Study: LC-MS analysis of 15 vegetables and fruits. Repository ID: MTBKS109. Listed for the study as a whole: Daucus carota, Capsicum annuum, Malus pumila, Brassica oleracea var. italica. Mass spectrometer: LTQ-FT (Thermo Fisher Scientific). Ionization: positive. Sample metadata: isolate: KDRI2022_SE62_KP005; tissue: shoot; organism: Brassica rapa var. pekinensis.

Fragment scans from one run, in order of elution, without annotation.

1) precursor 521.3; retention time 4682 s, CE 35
503.4,"100"
502.5,"13"
501.3,"10"
336.2,"37"
335.2,"5"
187.0,"4"
186.0,"12"
185.0,"9"
184.0,"17"

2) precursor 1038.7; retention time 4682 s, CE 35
979.5,"5"
623.3,"8"
622.2,"5"
621.5,"3"
534.4,"3"
533.4,"9"
532.5,"6"
521.3,"45"
520.4,"78"
519.4,"100"
518.4,"68"
503.3,"9"
502.4,"23"
501.2,"39"
500.3,"10"

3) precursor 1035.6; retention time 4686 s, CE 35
621.3,"9"
532.3,"7"
518.3,"100"
500.3,"37"

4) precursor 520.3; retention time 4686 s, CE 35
502.4,"99"
501.3,"100"
335.3,"21"
186.0,"6"
185.0,"15"
184.0,"50"

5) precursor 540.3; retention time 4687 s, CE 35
481.2,"100"

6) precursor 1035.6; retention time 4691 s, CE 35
621.2,"8"
532.4,"8"
518.3,"100"
500.3,"36"

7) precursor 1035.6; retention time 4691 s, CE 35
622.2,"4"
621.2,"8"
533.4,"5"
532.4,"5"
519.4,"51"
518.4,"100"
501.3,"18"
500.4,"36"

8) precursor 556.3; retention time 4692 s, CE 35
497.2,"100"

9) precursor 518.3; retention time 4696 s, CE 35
500.4,"100"
184.1,"36"

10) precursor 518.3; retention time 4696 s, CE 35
501.4,"100"
500.5,"41"
185.1,"8"
184.0,"42"

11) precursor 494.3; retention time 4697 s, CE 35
476.3,"60"
184.0,"100"

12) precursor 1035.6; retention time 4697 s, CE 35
976.5,"4"
621.2,"12"
532.4,"9"
518.3,"100"
500.4,"38"

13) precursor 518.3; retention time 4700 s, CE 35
500.3,"100"
184.0,"36"

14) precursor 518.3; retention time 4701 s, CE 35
501.4,"100"
500.5,"19"
185.0,"7"
184.0,"35"

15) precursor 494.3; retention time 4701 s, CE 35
476.3,"52"
184.0,"100"

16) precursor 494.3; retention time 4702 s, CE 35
477.3,"82"
185.1,"35"
184.0,"100"

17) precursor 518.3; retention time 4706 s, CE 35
500.4,"100"
184.0,"37"

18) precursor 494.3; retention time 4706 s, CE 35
476.3,"55"
183.9,"100"

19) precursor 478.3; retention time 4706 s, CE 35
460.2,"4"
337.3,"100"

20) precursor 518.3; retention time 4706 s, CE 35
501.4,"100"
500.4,"16"
185.0,"9"
184.1,"37"

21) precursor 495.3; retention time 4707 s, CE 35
477.4,"64"
476.3,"13"
185.0,"25"
184.0,"100"

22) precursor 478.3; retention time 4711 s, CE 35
460.2,"4"
337.2,"100"

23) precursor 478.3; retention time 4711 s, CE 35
461.2,"5"
338.3,"100"
337.3,"45"

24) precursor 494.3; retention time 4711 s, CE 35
477.3,"70"
476.4,"9"
185.0,"26"
184.0,"100"

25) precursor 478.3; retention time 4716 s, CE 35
460.1,"4"
337.3,"100"

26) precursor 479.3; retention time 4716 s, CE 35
461.3,"3"
338.2,"100"
337.2,"29"

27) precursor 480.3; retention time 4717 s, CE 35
462.2,"7"
339.3,"100"
338.3,"36"
337.2,"30"

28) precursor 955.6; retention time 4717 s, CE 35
899.9,"5"
886.2,"8"
697.7,"23"
593.6,"6"
478.0,"100"
459.2,"6"
337.4,"50"

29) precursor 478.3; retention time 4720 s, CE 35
461.3,"5"
338.3,"100"
337.4,"36"

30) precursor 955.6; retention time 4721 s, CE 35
881.6,"3"
839.4,"15"
793.2,"6"
555.2,"9"
549.1,"7"
534.3,"7"
478.2,"100"
473.5,"4"
460.2,"6"
337.3,"75"

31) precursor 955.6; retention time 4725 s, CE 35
937.6,"3"
825.4,"7"
772.4,"5"
719.7,"3"
645.1,"3"
599.7,"5"
478.1,"100"
337.3,"64"

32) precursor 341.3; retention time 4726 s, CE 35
325.2,"100"
307.2,"4"

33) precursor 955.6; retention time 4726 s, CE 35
942.9,"7"
938.3,"41"
869.3,"11"
825.6,"11"
800.8,"17"
752.3,"15"
727.6,"11"
518.5,"26"
479.1,"100"
478.3,"78"
477.2,"9"
461.2,"15"
338.5,"36"
337.2,"28"

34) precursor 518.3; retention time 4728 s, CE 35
500.3,"100"
183.9,"41"

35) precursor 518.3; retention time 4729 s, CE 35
501.3,"100"
185.1,"8"
184.0,"36"

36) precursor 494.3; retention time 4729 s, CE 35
476.4,"67"
184.0,"100"

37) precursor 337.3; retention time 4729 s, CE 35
319.2,"78"
301.3,"10"
279.2,"10"
263.3,"100"
261.3,"10"
245.2,"56"
243.3,"8"
207.2,"9"
203.2,"15"
193.1,"11"
189.1,"32"
181.1,"16"
179.2,"16"
177.1,"16"
175.1,"64"
165.0,"13"
163.1,"38"
161.1,"55"
159.1,"7"
153.0,"11"
151.0,"21"
149.1,"42"
147.1,"54"
145.1,"8"
136.9,"23"
135.0,"45"
133.0,"50"
124.9,"11"
123.0,"48"
121.0,"61"
119.0,"44"
110.9,"15"
109.0,"47"
106.9,"35"
104.9,"34"
96.9,"7"

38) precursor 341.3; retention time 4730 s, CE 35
325.2,"100"
307.2,"3"

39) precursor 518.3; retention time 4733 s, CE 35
500.3,"100"
183.9,"40"

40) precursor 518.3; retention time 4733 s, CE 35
501.3,"100"
500.4,"14"
184.9,"10"
184.0,"35"
